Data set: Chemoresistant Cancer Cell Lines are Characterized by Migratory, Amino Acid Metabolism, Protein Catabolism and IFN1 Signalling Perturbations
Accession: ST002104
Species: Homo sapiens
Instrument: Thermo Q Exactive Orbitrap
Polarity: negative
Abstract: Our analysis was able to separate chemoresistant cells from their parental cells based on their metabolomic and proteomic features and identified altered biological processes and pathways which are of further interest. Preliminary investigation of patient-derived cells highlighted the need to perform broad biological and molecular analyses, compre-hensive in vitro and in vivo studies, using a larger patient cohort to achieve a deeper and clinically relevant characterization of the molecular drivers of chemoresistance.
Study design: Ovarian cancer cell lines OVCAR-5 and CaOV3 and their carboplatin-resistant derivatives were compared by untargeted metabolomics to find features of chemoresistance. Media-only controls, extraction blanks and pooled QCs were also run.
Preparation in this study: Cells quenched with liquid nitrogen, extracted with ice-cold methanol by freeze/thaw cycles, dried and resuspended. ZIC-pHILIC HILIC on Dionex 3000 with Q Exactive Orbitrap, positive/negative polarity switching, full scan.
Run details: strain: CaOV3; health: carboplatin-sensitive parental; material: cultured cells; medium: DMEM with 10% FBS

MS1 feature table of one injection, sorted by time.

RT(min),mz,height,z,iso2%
8.56,438.133,1.5e6,-,-
8.56,259.119,9.3e5,-,-
8.56,384.700,6.8e5,-,-
8.56,218.139,6.3e5,-,-
8.57,160.061,1.8e6,-,-
8.57,189.864,9.2e5,-,-
8.59,218.085,8.0e5,-,-
8.60,240.085,9.4e5,-,-
8.60,545.234,7.4e5,-,-
8.60,389.091,6.0e5,-,-
8.62,281.099,3.9e6,1,-
8.62,445.199,1.3e6,1,-
8.62,88.040,8.7e5,-,-
8.65,146.082,1.1e6,-,-
8.66,132.012,3.7e6,-,-
8.66,244.099,7.5e5,-,-
8.68,218.074,6.7e5,-,-
8.69,572.212,9.2e5,1,-
8.69,267.090,5.8e5,-,-
8.72,255.873,6.0e5,-,-
8.74,257.871,6.6e5,-,-
8.75,479.159,7.5e5,-,-
8.75,475.831,6.1e5,-,-
8.75,175.941,5.7e5,-,-
8.77,196.072,3.4e6,1,-
8.77,644.248,1.9e6,-,-
8.77,310.110,1.5e6,1,-
8.77,275.837,1.3e6,-,-
8.77,473.833,1.1e6,-,-
8.77,273.839,9.7e5,-,-
8.77,384.901,8.6e5,-,-
8.77,239.076,8.5e5,-,-
8.78,137.072,9.8e5,-,-
8.78,364.770,7.1e5,-,-
8.78,307.180,6.8e5,-,-
8.78,307.160,6.0e5,-,-
8.80,175.047,4.1e6,-,-
8.80,89.024,2.5e6,-,-
8.80,273.124,2.1e6,1,-
8.80,324.036,7.3e5,-,-
8.80,263.098,7.3e5,-,-
8.82,117.034,1.7e6,-,-
8.82,373.083,1.4e6,-,-
8.82,306.104,1.2e6,-,-
8.82,539.930,1.2e6,-,-
8.83,413.023,2.5e6,-,-
8.83,415.021,1.1e6,-,-
8.83,188.063,9.3e5,-,-
8.83,537.932,9.1e5,-,-
8.83,153.052,9.0e5,-,-
8.83,471.836,6.0e5,-,-
8.85,405.010,1.3e6,-,-
8.85,407.007,9.7e5,-,-
8.86,307.082,1.4e6,-,-
8.86,369.033,6.5e5,-,-
8.89,117.055,1.0e6,-,-
8.89,175.549,8.7e5,-,-
8.89,307.053,7.6e5,-,-
8.91,645.251,6.5e5,-,-
8.94,288.109,1.2e6,-,-
8.97,209.827,2.9e6,-,-
8.98,203.067,1.3e6,-,-
8.98,171.041,1.0e6,-,-
9.00,144.030,2.0e6,-,-
9.00,133.050,6.1e5,-,-
9.01,296.100,9.7e5,-,-
9.01,242.012,9.6e5,-,-
9.01,214.797,6.5e5,-,-
9.03,194.045,1.4e6,-,-
9.03,147.066,6.7e5,-,-
9.04,277.017,1.4e6,1,-
9.06,680.235,8.1e5,-,-
9.06,448.999,6.4e5,-,-
9.07,282.134,3.1e6,1,-
9.07,144.103,7.7e5,-,-
9.07,335.737,5.8e5,-,-
9.09,185.868,4.3e6,-,-
9.09,585.203,9.1e5,-,-
9.09,348.105,8.7e5,-,-
9.09,244.806,7.5e5,-,-
9.09,235.840,6.8e5,-,-
9.10,653.255,2.9e6,-,-
9.10,89.024,2.8e6,-,-
9.10,226.840,2.2e6,-,-
9.10,679.236,2.1e6,-,-
9.10,228.838,1.9e6,-,-
9.10,206.082,1.8e6,-,-
9.10,246.804,9.9e5,-,-
9.10,389.120,6.3e5,-,-
9.12,144.066,3.8e6,1,-
9.12,230.766,3.0e6,-,-
9.12,317.771,1.6e6,-,-
9.12,235.072,1.6e6,-,-
9.12,236.759,1.5e6,-,-
9.12,388.045,1.4e6,-,-
9.12,186.092,8.9e5,-,-
9.12,137.908,8.7e5,-,-
9.12,406.703,7.7e5,-,-
9.13,232.763,5.1e6,-,-
9.13,234.761,3.9e6,-,-
9.13,146.908,1.4e6,-,-
9.13,315.773,1.4e6,-,-
9.13,319.769,1.0e6,-,-
9.13,148.906,6.4e5,-,-
9.13,174.056,6.1e5,-,-
9.15,654.259,9.0e5,-,-
9.15,587.201,8.4e5,1,55
9.15,230.836,5.7e5,-,-
9.22,619.271,1.9e6,1,-
9.25,166.054,3.8e6,-,-
9.27,483.218,6.1e5,-,-
9.30,89.024,4.0e6,-,-
9.30,148.007,1.4e6,-,-
9.31,514.324,4.3e6,1,-
9.31,216.087,2.2e6,-,-
9.31,487.305,1.6e6,1,34
9.31,200.984,1.4e6,-,-
9.31,287.032,7.8e5,-,-
9.31,202.982,6.1e5,-,-
9.31,211.947,6.1e5,-,-
9.33,191.984,3.6e6,1,46
9.33,190.018,2.3e6,-,-
9.33,169.062,8.2e5,-,-
9.36,314.121,7.0e5,-,-
9.37,203.869,6.7e5,-,-
9.39,142.051,2.9e6,1,-
9.39,459.165,2.6e6,-,-
9.39,618.353,2.6e6,1,13
9.39,209.950,8.1e5,-,-
9.39,168.013,7.7e5,-,-
9.39,563.311,5.7e5,-,-
9.42,176.071,8.4e5,1,-
9.44,167.021,6.8e5,-,-
9.44,844.520,6.2e5,-,-
9.44,110.976,5.7e5,-,-
9.45,185.105,8.4e5,-,-
9.45,460.168,6.9e5,-,-
9.47,372.221,1.5e6,-,-
9.47,107.934,1.5e6,-,-
9.48,585.286,2.9e6,1,11
9.48,248.150,1.2e6,1,-
9.48,354.061,8.3e5,-,-
9.50,159.030,8.1e5,-,-
9.51,410.087,4.1e6,1,-
9.51,587.200,9.9e5,-,-
9.53,390.038,1.4e6,-,-
9.54,103.040,2.6e6,-,-
9.54,91.028,7.2e5,-,-
9.54,204.838,6.6e5,-,-
9.54,278.949,6.0e5,-,-
9.56,187.866,4.0e6,-,-
9.56,172.097,2.4e6,-,-
9.56,294.145,1.2e6,-,-
9.56,392.036,1.0e6,-,-
9.56,404.130,6.1e5,-,-
9.56,474.197,5.9e5,-,-
9.57,425.119,3.0e6,1,-
9.59,274.801,1.6e6,-,-
9.59,741.496,6.4e5,-,-
9.60,390.157,2.7e6,-,-
9.60,355.135,1.9e6,-,-
9.60,278.797,1.3e6,-,-
9.60,342.958,5.7e5,-,-
9.62,276.799,2.2e6,-,-
9.62,196.028,1.1e6,-,-
9.62,201.057,7.1e5,-,-
9.62,554.165,6.4e5,-,-
9.63,164.094,1.3e6,-,-
9.63,279.038,8.2e5,-,-
9.63,519.136,7.3e5,-,-
9.65,138.860,1.4e6,-,-
9.65,164.053,1.2e6,-,-
9.65,112.023,7.9e5,-,-
9.65,354.898,7.8e5,-,-
9.65,340.960,6.3e5,-,-
9.66,350.902,1.3e6,-,-
9.66,89.014,1.2e6,-,-
9.66,389.161,6.8e5,-,-
9.68,164.083,2.9e6,-,-
9.68,164.090,2.3e6,-,-
9.68,164.048,2.0e6,-,-
9.68,555.141,2.0e6,-,-
9.68,164.098,1.3e6,-,-
9.68,437.067,9.0e5,-,-
9.68,333.093,8.2e5,-,-
9.68,204.064,7.8e5,-,-
9.68,264.971,7.1e5,-,-
9.68,616.407,7.0e5,-,-
9.69,244.005,2.8e6,1,58
9.69,345.066,2.6e6,1,47
9.69,174.098,1.9e6,-,-
9.69,391.067,1.9e6,1,50
9.69,740.494,1.6e6,-,-
9.69,341.079,1.5e6,-,-
9.69,677.495,8.8e5,-,-
9.69,409.074,7.5e5,-,-
9.69,243.994,7.1e5,-,-
9.69,253.004,6.6e5,-,-
9.69,395.059,5.7e5,-,-
9.71,165.069,1.8e6,-,-
